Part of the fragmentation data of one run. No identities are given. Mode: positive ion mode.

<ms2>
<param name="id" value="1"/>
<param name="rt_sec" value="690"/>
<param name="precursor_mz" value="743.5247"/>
<productMz>99.0754 115.0714 117.0887 137.1019 157.1195 175.1302 186.1218 215.1422 233.1721 244.1652 264.1743 291.2117 305.8671 309.2770 331.2091 389.2580 397.3850 409.2706 409.7665 438.2878 447.2893 456.3149 467.3055 505.3379 506.3408 563.3699 583.3768 621.4153 622.4188 676.5804 677.5764 679.4540 737.4955 738.5057 740.5967 741.5582</productMz>
<height>23 25 43 26 48 68 66 24 45 45 20 46 26 100 22 24 27 27 24 25 52 23 31 52 21 33 22 28 27 36 25 43 65 33 24 31</height>
</ms2>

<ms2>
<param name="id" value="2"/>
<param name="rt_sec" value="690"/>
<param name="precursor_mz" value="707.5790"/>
<productMz>129.0500 151.1102 160.1165 167.1047 169.0270 177.1104 195.1369 199.1480 207.0994 207.1309 214.1261 227.1984 228.2017 263.1642 279.1512 295.2600 297.1707 309.2750 310.2816 311.2419 311.2948 353.2666 365.1356 366.1368 367.1371 395.2732 397.3827 399.3907 427.2300 531.6851 671.5622 687.6193 704.5633 705.5021 705.6521 707.5786</productMz>
<height>1 2 1 2 1 2 2 1 2 2 2 7 3 2 2 1 2 6 8 1 16 1 65 17 3 1 2 2 1 2 1 2 2 2 2 100</height>
</ms2>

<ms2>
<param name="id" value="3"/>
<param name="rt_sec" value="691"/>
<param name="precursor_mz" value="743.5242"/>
<productMz>115.0708 117.0875 133.0942 157.0971 157.1173 175.1295 186.1215 195.1423 197.1125 215.1424 233.1722 234.1761 235.1712 244.1556 273.1828 291.2131 302.2044 309.2210 309.2752 331.2250 371.2389 389.2473 438.2865 447.2940 496.3290 505.3386 554.8728 563.3776 621.4130 622.4200 676.5817 679.4593 715.5582 737.4995 738.4945 741.5720</productMz>
<height>22 54 13 14 67 66 34 12 22 29 84 19 16 14 40 28 12 19 100 14 17 15 61 40 13 36 16 32 33 12 43 31 13 28 20 31</height>
</ms2>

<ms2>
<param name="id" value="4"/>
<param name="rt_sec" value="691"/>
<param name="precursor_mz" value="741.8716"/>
<productMz>99.0766 115.0728 117.0875 157.0980 157.1194 159.1339 175.1301 176.1329 186.1221 215.1410 233.1715 244.1636 267.1752 273.1839 291.2144 302.2124 309.2755 349.2567 380.2421 389.2476 438.2834 447.2923 448.2903 496.3214 505.3346 554.3734 563.3766 621.4199 676.5794 677.5864 679.4606 737.5015 738.5063 738.5997 739.5320 739.5962</productMz>
<height>37 34 100 40 43 29 59 31 49 49 91 54 19 31 61 26 25 23 32 50 43 59 28 28 46 39 46 52 43 20 57 42 39 19 29 55</height>
</ms2>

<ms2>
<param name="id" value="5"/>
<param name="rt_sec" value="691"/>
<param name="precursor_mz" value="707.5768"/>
<productMz>79.0614 119.0869 151.1043 158.9578 175.1427 176.1124 185.1316 200.0337 226.9496 227.1969 229.1978 233.0757 243.0957 257.2274 262.2544 265.1584 309.2753 310.2819 310.3247 311.2385 311.2881 312.2916 365.1330 365.2872 366.1389 367.1485 367.2267 443.3515 643.4637 704.5311 705.5146 705.5826 707.5765</productMz>
<height>2 2 2 2 1 1 2 1 1 8 1 2 1 1 2 1 8 6 3 1 10 5 60 1 13 2 2 1 2 3 3 2 100</height>
</ms2>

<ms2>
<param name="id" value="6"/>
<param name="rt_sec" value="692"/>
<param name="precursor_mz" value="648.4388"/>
<productMz>117.0884 157.0959 175.1282 186.1199 197.1086 215.1424 233.1740 244.1655 273.1826 291.2108 302.2058 313.1951 331.2050 337.1022 338.1042 351.2242 371.2430 380.2411 380.7448 389.2498 390.2554 409.2704 438.7869 447.2922 448.2953 467.3049 496.3263 503.3096 505.3338 506.3368 545.3654 563.3703 564.3773 621.4127 622.4105 648.4399</productMz>
<height>6 4 7 6 3 7 9 3 5 4 5 5 3 100 9 3 3 5 4 14 4 6 7 15 5 6 4 3 13 5 3 14 4 12 4 28</height>
</ms2>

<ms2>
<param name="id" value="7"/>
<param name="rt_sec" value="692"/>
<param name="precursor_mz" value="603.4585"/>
<productMz>95.0805 119.0802 135.1235 137.1319 167.1033 175.1430 187.1071 191.0281 211.0821 227.1940 243.1010 255.2060 261.1331 275.1575 281.2487 288.1424 297.2728 298.9672 301.1776 303.1875 305.1678 319.1845 320.1879 321.2020 337.0972 339.3373 347.2263 348.2294 354.3283 365.1471 366.1359 397.3651 525.3384 531.3308 601.4630 603.4549</productMz>
<height>6 3 3 3 4 2 4 3 3 3 2 4 4 3 3 3 3 3 5 3 3 100 29 3 3 3 9 3 3 4 9 3 3 3 8 20</height>
</ms2>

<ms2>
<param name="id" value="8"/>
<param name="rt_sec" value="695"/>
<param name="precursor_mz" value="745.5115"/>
<productMz>99.0745 117.0855 157.1187 175.1294 207.1298 215.1426 233.1716 234.1748 244.1700 273.1848 309.2754 310.2807 313.1935 331.2076 349.2616 351.2196 380.2408 389.2495 397.3741 438.2870 447.2903 467.3162 468.8012 496.3298 505.3316 525.8425 546.5246 564.5220 611.4871 676.5814 677.5883 679.4701 737.5002 738.5069 742.5733 743.5688</productMz>
<height>20 46 45 63 20 20 26 43 35 34 100 23 23 28 19 43 41 39 29 45 54 20 20 39 28 27 19 24 20 76 29 43 47 23 40 67</height>
</ms2>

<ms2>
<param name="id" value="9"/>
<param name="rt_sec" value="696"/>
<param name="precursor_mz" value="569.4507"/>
<productMz>91.0475 94.0769 111.0729 113.0512 121.0817 147.1089 148.0817 158.9649 162.9909 163.0711 175.0904 189.1578 191.1044 193.2005 200.9491 203.0611 215.1748 226.9461 233.2140 255.2255 259.1268 273.1469 282.2936 283.2598 285.1789 285.2640 286.1759 287.1920 300.2880 303.9375 307.2655 310.3221 311.1942 317.2064 567.4680 569.4565</productMz>
<height>6 9 9 8 6 6 8 12 8 8 7 7 7 7 7 6 6 15 8 11 20 6 8 7 100 9 17 6 6 6 7 6 6 11 10 42</height>
</ms2>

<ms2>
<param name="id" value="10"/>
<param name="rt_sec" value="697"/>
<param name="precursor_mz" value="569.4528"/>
<productMz>80.0521 87.0400 111.0739 113.0562 121.0991 123.0753 125.0926 127.0730 132.9854 133.0533 134.0653 135.1145 141.1261 158.9590 177.1009 187.1384 194.1219 226.9438 229.1882 259.1270 261.1425 267.1528 279.2268 283.1820 285.1798 286.1852 288.2687 311.1966 311.3036 337.0924 373.2538 413.2925 566.9141 567.4285 567.4679 569.4545</productMz>
<height>5 6 8 7 7 9 5 8 5 6 5 7 9 10 5 5 7 4 6 6 23 5 9 8 100 22 4 12 6 6 5 4 5 8 5 52</height>
</ms2>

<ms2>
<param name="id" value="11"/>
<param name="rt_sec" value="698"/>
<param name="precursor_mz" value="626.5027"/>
<productMz>111.0795 121.0980 138.0967 147.1167 151.1051 153.0834 183.0963 183.1308 195.1031 209.1120 213.1101 227.1303 243.1277 257.2229 259.1677 277.1803 283.1678 284.1688 295.1813 307.1964 316.1550 317.1703 318.1760 323.2525 325.1982 339.2008 341.2197 343.2204 344.2292 345.1973 347.2146 555.4420 558.4888 623.4353 623.5140 626.5046</productMz>
<height>5 6 6 5 9 7 9 5 15 9 6 6 8 7 5 12 6 5 8 8 5 100 10 5 5 5 12 7 8 16 6 9 11 5 6 92</height>
</ms2>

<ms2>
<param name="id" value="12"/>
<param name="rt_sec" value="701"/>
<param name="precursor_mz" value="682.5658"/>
<productMz>122.0996 135.1165 151.1105 163.0716 177.1163 183.0997 198.1413 199.1473 212.0990 218.0783 225.1697 243.1076 246.1487 249.1389 265.1595 337.1025 338.1030 339.1089 340.1777 361.2377 362.2548 365.1335 365.2826 366.1362 367.1541 396.2535 401.2263 402.2312 402.8912 443.3524 467.8126 584.3967 664.6400 679.5405 680.5664 682.5654</productMz>
<height>3 3 4 4 3 5 3 3 3 3 3 4 3 3 4 57 18 3 3 14 3 100 3 50 4 3 17 5 3 6 3 3 5 10 5 68</height>
</ms2>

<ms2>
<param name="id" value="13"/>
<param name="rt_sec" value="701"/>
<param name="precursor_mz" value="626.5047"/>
<productMz>93.0646 125.0619 133.0973 149.1301 153.0838 167.1010 183.0976 192.1001 195.0978 203.0658 243.2090 245.2202 259.1684 277.1750 283.1658 295.1862 315.2076 317.1699 323.2533 327.1868 328.2962 339.1975 341.2089 343.2200 345.2079 456.1957 471.3841 512.2919 558.4852 580.4774 591.5075 623.4622 623.5196 624.4619 624.5250 626.5050</productMz>
<height>7 6 5 6 9 13 7 6 28 6 6 6 14 19 8 16 6 66 6 23 6 7 11 21 9 8 10 6 8 7 7 16 21 12 8 100</height>
</ms2>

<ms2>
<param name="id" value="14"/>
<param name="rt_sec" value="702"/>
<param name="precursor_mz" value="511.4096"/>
<productMz>85.0956 121.0990 131.0819 175.1409 227.1375 228.1400 229.1485 283.2551 316.2683 511.4058</productMz>
<height>5 11 4 6 100 7 4 4 5 39</height>
</ms2>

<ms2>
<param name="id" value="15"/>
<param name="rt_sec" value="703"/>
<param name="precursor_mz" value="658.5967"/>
<productMz>135.1126 309.2758 310.2802 311.2888 375.2494</productMz>
<height>2 100 27 11 5</height>
</ms2>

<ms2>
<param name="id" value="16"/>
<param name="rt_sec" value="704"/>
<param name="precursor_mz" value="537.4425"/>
<productMz>90.9729 108.0911 112.0782 145.0970 163.0706 166.1647 171.1107 227.1364 228.1337 228.1972 246.9770 248.2411 262.2458 263.2391 280.2567 288.9593 300.3042 308.1075 335.1722 337.1007 535.4121 535.4932 537.4505</productMz>
<height>3 3 4 2 4 4 3 13 3 4 3 3 7 3 4 4 4 2 2 3 3 2 100</height>
</ms2>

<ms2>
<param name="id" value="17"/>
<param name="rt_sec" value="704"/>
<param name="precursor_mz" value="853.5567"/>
<productMz>149.1267 226.9485 227.1374 365.1336 366.1368 367.1425 511.4088 512.4112 513.4118 537.4132 694.5934 849.6754 850.6962 851.6041 851.6467</productMz>
<height>3 3 6 100 16 4 25 9 3 3 2 3 5 3 4</height>
</ms2>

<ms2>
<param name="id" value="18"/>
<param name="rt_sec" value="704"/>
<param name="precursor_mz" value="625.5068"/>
<productMz>95.0812 97.0618 100.1221 109.0845 113.0954 125.0582 133.0805 137.0928 145.0992 147.1149 151.1054 153.0878 167.1015 183.0910 197.1270 211.0924 213.1122 259.1642 262.2401 269.2550 284.1647 301.1853 311.1909 317.1709 325.1941 340.3536 341.2023 347.2199 373.2330 471.3744 583.4498 621.5215 622.0403 622.5407 623.4775 623.5357</productMz>
<height>23 33 26 29 37 22 32 33 23 31 39 26 51 22 26 26 28 31 34 26 43 26 31 44 70 23 22 26 25 34 27 22 23 48 46 100</height>
</ms2>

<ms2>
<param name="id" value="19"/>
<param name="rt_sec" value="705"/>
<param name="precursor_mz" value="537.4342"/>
<productMz>83.0774 157.1153 161.1211 181.0783 191.1867 227.1401 228.1454 228.2032 239.1660 262.2536 263.2438 271.0229 282.2747 283.2782 325.1848 535.3383 535.4352</productMz>
<height>12 10 13 12 11 100 24 15 11 24 13 10 10 13 12 10 22</height>
</ms2>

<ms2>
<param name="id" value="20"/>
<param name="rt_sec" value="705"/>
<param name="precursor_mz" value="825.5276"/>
<productMz>135.1144 137.1303 227.1372 228.1771 255.2253 283.2590 337.1018 338.1059 339.1106 412.3571 511.4102 512.4127 513.4305 522.9733 547.3046 553.3301 564.4010 611.4514 649.4393 670.6143 765.5704 803.2254 822.0392 822.6554 823.5768 823.6790</productMz>
<height>2 2 12 2 5 4 100 18 3 2 52 25 2 3 2 2 2 2 2 2 2 8 2 5 4 3</height>
</ms2>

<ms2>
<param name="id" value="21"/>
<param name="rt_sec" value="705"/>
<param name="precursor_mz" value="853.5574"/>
<productMz>115.0756 117.0894 165.1211 175.1321 186.1217 224.0950 227.1377 317.2012 365.1353 366.1396 367.1460 418.2876 444.3483 467.3183 511.4095 512.4130 513.4089 538.4347 720.5386 849.6403 849.6972 850.6262 850.6862 850.7156 851.5986 851.6528 851.7052 853.5674</productMz>
<height>2 3 2 4 2 2 9 2 100 30 4 2 2 2 39 2 3 3 2 2 3 2 4 5 3 5 3 3</height>
</ms2>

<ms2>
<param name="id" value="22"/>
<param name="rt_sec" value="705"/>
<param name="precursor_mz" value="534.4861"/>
<productMz>85.0955 105.0644 113.0555 117.0839 121.0943 123.0730 127.0735 131.0833 150.1432 156.0837 157.0990 168.0421 179.1747 203.0128 205.1584 226.9493 227.1380 227.1979 228.1174 228.2040 276.0443 531.3532 531.3954 532.4446</productMz>
<height>3 4 3 4 3 3 3 3 3 2 3 4 2 3 3 2 9 100 3 15 3 9 5 2</height>
</ms2>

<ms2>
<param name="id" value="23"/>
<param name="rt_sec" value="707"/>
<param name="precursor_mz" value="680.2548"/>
<productMz>227.2079 283.2602 284.2642 337.1025 338.1031 365.1331 366.1369 367.1521 395.2489 396.2553 678.5358</productMz>
<height>2 16 8 49 9 100 23 3 2 2 2</height>
</ms2>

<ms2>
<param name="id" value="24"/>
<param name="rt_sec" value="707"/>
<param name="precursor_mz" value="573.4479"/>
<productMz>85.0961 95.0833 110.1014 134.9977 137.0919 141.1202 159.1119 161.1382 171.1326 219.1295 227.1979 228.2024 233.1127 253.9252 255.2410 261.1046 261.1452 263.1582 264.1621 283.2600 284.2597 287.1605 289.1682 291.1875 301.2080 302.2054 309.2859 337.1063 338.1082 366.0920 366.1289 443.3388 485.3929 571.4205 571.4741 573.4536</productMz>
<height>5 5 4 4 4 4 5 3 3 3 100 4 17 5 8 6 13 7 3 22 6 3 4 20 3 3 4 10 5 3 4 4 3 3 9 21</height>
</ms2>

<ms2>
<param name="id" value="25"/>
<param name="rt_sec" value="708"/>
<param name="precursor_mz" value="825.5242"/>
<productMz>96.0547 119.0795 121.0989 141.0876 143.1039 173.1195 227.1378 255.2301 256.2272 281.1296 284.2586 289.1409 297.2722 317.1704 321.1566 327.1895 337.1016 338.1079 344.2154 411.3040 411.3549 429.2937 467.2718 511.4078 512.4229 527.3405 540.3668 692.4849 803.5611 821.6255 822.6465 822.6960 822.9016 823.5563 823.6238 823.6693</productMz>
<height>8 8 6 7 9 7 25 24 12 6 8 6 7 7 6 7 100 10 8 6 9 6 6 44 11 7 7 6 8 7 8 10 6 15 10 17</height>
</ms2>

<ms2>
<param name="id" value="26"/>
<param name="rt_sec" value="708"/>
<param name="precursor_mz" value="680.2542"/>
<productMz>262.2467 283.2608 284.2654 311.2892 337.1029 338.1082 365.1339 366.1398 367.1345 395.2566 677.5256 677.5775 678.5211</productMz>
<height>2 14 5 2 45 7 100 20 5 3 2 2 2</height>
</ms2>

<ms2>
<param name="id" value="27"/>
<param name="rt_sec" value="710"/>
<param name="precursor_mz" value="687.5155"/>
<productMz>115.0768 117.0875 133.0748 158.9596 185.1283 195.1099 198.1053 200.1512 203.1027 233.1750 246.1665 275.1510 283.2620 287.0805 287.1892 307.2538 343.2200 378.2307 387.2447 401.2253 401.2638 402.2433 403.2425 404.2494 421.3242 443.3376 444.3566 487.3142 504.4027 667.4507 672.6196 683.5677 684.5502 685.5068 685.5789 687.5174</productMz>
<height>13 9 8 11 7 8 8 9 8 9 7 9 14 8 7 11 9 8 8 21 11 7 100 26 7 10 15 8 7 10 8 8 34 28 27 82</height>
</ms2>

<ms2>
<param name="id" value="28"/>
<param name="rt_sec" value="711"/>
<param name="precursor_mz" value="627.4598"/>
<productMz>93.0635 109.0947 151.0950 151.1097 159.0668 159.1092 177.1262 179.1081 216.9355 218.1585 225.1572 245.1508 261.1047 262.2585 283.2638 297.3036 303.2296 309.2897 316.1477 317.1663 319.1875 323.2532 325.2001 327.1852 343.2153 357.0322 370.2537 371.0996 371.2570 471.3767 472.3917 513.3889 514.3898 561.4598 624.5376 625.5033</productMz>
<height>7 10 9 14 8 8 7 7 11 11 10 7 8 7 21 11 7 13 7 26 15 7 17 8 17 8 8 8 28 100 20 10 7 7 9 93</height>
</ms2>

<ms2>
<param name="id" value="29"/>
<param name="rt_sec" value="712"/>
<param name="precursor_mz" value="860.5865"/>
<productMz>99.0736 107.0788 117.0847 145.0877 157.1183 163.1403 186.1212 191.1765 233.1667 241.1671 247.8294 298.2882 348.2102 423.3442 425.3835 438.2845 447.2893 475.3554 514.8366 527.4282 532.4122 543.4409 549.3976 612.4138 621.4197 680.6123 682.6290 717.4933 792.5948 793.5414 793.6003 794.5998 795.6180 815.5874 857.6709 858.6376</productMz>
<height>9 6 12 6 7 6 6 6 6 6 7 7 6 8 9 13 10 6 6 6 6 6 7 8 7 8 6 6 100 7 39 17 8 7 10 6</height>
</ms2>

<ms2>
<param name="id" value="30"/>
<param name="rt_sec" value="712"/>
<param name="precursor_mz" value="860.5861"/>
<productMz>175.1339 177.1143 183.0931 189.1219 203.0980 205.1873 207.0958 215.1367 233.1689 273.1889 275.2640 343.2336 425.3864 441.2938 467.3141 505.3336 523.3990 543.3645 601.4559 603.4052 610.0312 662.6008 730.5366 737.4897 737.5418 792.5247 792.5955 793.5962 794.5980 795.5461 796.5358 853.5723 857.6248 857.6671 858.6251 860.5742</productMz>
<height>13 7 7 6 7 9 8 6 10 7 6 6 6 7 6 7 6 7 6 6 6 6 6 7 6 7 100 45 19 15 7 6 10 9 7 8</height>
</ms2>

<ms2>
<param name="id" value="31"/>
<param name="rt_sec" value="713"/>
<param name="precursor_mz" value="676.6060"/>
<productMz>283.2599 284.2645 307.2609 311.2901 337.1038 338.1024 365.1347 366.1368 395.2579 563.3885 673.5035</productMz>
<height>39 8 3 2 49 7 100 11 3 4 3</height>
</ms2>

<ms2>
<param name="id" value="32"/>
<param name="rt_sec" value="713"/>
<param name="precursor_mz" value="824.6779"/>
<productMz>87.0369 109.0991 125.1430 127.0733 145.0950 227.1387 255.2285 256.2297 270.2450 275.1933 283.2595 297.2780 307.1249 310.1915 311.2348 315.2828 337.1024 341.2667 362.3140 387.2434 393.3563 415.2534 511.4182 512.4100 579.4202 708.0269 737.5598 753.6666 757.6412 821.5094 821.6768 822.0508 822.5733 822.6349 822.6975 822.9222</productMz>
<height>8 8 6 7 6 8 100 21 6 7 12 22 6 6 7 7 37 7 6 7 7 7 17 10 6 8 7 6 8 7 13 8 9 20 12 8</height>
</ms2>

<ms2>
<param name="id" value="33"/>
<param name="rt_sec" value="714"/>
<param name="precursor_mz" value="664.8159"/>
<productMz>97.0589 115.0728 117.0872 157.1211 159.1336 175.1296 183.1001 209.1109 215.1457 231.1507 233.1713 235.1553 267.1563 268.1591 273.1859 291.2132 327.2374 345.2377 363.2533 364.2534 365.1343 367.2772 371.2413 380.2444 389.2484 407.3061 409.7648 438.2826 447.2962 505.3356 506.3314 541.4018 563.3787 621.4200 622.4188 661.4874</productMz>
<height>26 76 69 27 25 98 23 31 43 26 100 36 68 25 23 58 27 34 63 24 62 27 23 60 70 24 27 41 50 80 33 32 72 55 35 24</height>
</ms2>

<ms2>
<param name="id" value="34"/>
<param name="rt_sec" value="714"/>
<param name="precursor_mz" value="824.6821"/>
<productMz>93.0693 109.1326 121.0982 133.0820 158.0997 161.1000 175.1453 183.1115 183.2049 205.1541 226.9460 255.2294 256.2332 260.2440 279.1187 283.2559 285.2531 297.2756 337.1065 341.2684 387.2543 427.2818 472.3405 503.3123 511.4135 512.4396 640.5182 653.4528 685.4797 779.5814 821.6425 822.5759 822.6439 822.7047 822.9462 824.6834</productMz>
<height>7 10 7 8 8 7 12 7 8 8 9 100 11 8 7 24 7 21 22 8 7 7 7 8 16 10 7 9 7 7 18 7 12 17 7 32</height>
</ms2>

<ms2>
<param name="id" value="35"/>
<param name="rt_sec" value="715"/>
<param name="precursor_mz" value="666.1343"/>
<productMz>115.0703 117.0866 157.1190 166.1227 175.1329 186.1210 209.1108 215.1550 233.1704 234.1823 262.1913 267.1564 267.1820 273.1819 291.2141 313.1966 325.1950 360.2464 363.2497 365.1324 385.2337 389.2560 409.2672 409.7653 438.2859 445.2742 447.2903 448.2950 467.2984 496.3250 505.3336 561.3625 563.3834 621.4175 663.5524 664.5546</productMz>
<height>6 14 8 4 11 9 4 4 18 3 3 5 5 7 3 3 4 4 6 7 3 9 4 5 5 4 13 6 3 3 10 4 8 7 100 53</height>
</ms2>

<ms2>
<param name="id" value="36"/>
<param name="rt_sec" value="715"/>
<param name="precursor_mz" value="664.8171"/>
<productMz>99.0750 115.0745 117.0867 137.1039 157.1198 175.1288 186.1209 209.1149 215.1430 233.1730 244.1647 251.1849 267.1591 291.2137 325.1949 331.2129 351.2210 363.2510 365.1344 371.2397 380.2408 389.2545 390.2453 447.2870 467.3087 503.3138 505.3340 563.3748 616.4570 621.4146 622.4146</productMz>
<height>32 37 100 22 68 80 28 30 53 91 25 26 41 52 23 34 22 46 62 24 32 50 24 99 22 22 79 88 21 64 32</height>
</ms2>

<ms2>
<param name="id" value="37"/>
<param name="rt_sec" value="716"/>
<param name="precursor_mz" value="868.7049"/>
<productMz>82.9414 105.0628 109.0961 120.9640 133.0888 177.1091 201.1567 218.9177 226.9521 227.1393 233.1729 255.2314 256.2294 273.1760 291.2161 293.2262 309.2837 327.2834 337.2288 343.2904 359.2132 387.3025 537.4443 553.3721 563.4025 581.4158 583.4291 659.8722 669.4698 755.7592 806.6323 853.6140 865.6207 865.6757 866.6290 866.6819</productMz>
<height>7 7 6 6 6 8 9 5 12 6 5 100 12 9 9 10 6 6 5 8 7 5 7 7 6 11 11 5 7 6 6 5 20 15 15 39</height>
</ms2>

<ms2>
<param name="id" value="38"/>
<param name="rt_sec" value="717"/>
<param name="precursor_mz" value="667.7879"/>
<productMz>115.0696 117.0875 157.1178 175.1287 186.1169 233.1718 273.1811 331.2050 345.2387 351.2201 365.1358 366.1412 371.2351 380.2433 380.7477 387.2327 389.2526 409.2658 409.7793 429.2742 438.2825 438.7881 447.2870 448.2985 449.3017 467.2983 496.3316 503.3142 505.3382 506.3410 563.3727 564.3782 621.4212 664.5578 665.5639 667.7908</productMz>
<height>17 29 19 51 14 22 19 18 14 17 35 14 21 25 14 12 40 22 14 12 15 21 38 18 13 23 17 16 30 17 52 18 34 100 98 66</height>
</ms2>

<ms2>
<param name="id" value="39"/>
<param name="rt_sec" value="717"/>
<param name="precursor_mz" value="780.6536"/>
<productMz>81.0641 105.0670 109.0898 117.0780 135.0776 146.1041 183.1085 185.1293 205.1135 211.1478 233.0198 255.2293 256.2319 283.2594 284.2612 296.2969 297.2855 299.2538 301.2164 319.1827 337.0989 341.2421 379.2134 397.2692 409.2147 456.3218 472.3928 485.4001 494.3695 499.3302 776.6467 777.5624 777.6018 778.5452 778.7307 780.6576</productMz>
<height>7 6 6 7 7 5 5 8 8 5 8 100 10 30 7 6 7 6 6 7 7 7 7 7 6 7 7 6 7 7 5 6 8 10 6 36</height>
</ms2>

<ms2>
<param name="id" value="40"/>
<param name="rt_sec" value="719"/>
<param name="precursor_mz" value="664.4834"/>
<productMz>99.0760 108.0807 115.0713 117.0884 157.1183 175.1297 186.1217 197.1109 215.1388 233.1713 234.1759 244.1626 273.1868 291.2143 302.2058 309.2244 331.2058 349.2556 365.1328 380.2437 380.7398 389.2500 409.2648 409.7657 425.3033 438.2878 447.2921 467.3073 505.3335 506.3369 554.8770 563.3745 564.3823 619.4034 621.4211 622.4221</productMz>
<height>30 14 26 63 43 100 57 16 15 65 20 38 13 21 14 14 16 13 14 20 15 47 19 17 14 39 60 29 62 14 13 49 21 16 46 16</height>
</ms2>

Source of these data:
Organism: Homo sapiens
Acquired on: maXis
Study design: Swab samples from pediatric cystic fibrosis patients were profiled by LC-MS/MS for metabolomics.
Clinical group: pediatric cystic fibrosis
Method: maXis LC-MS/MS
Dataset: Pediatric CF samples
Keywords: Cystic fibrosis, pediatric
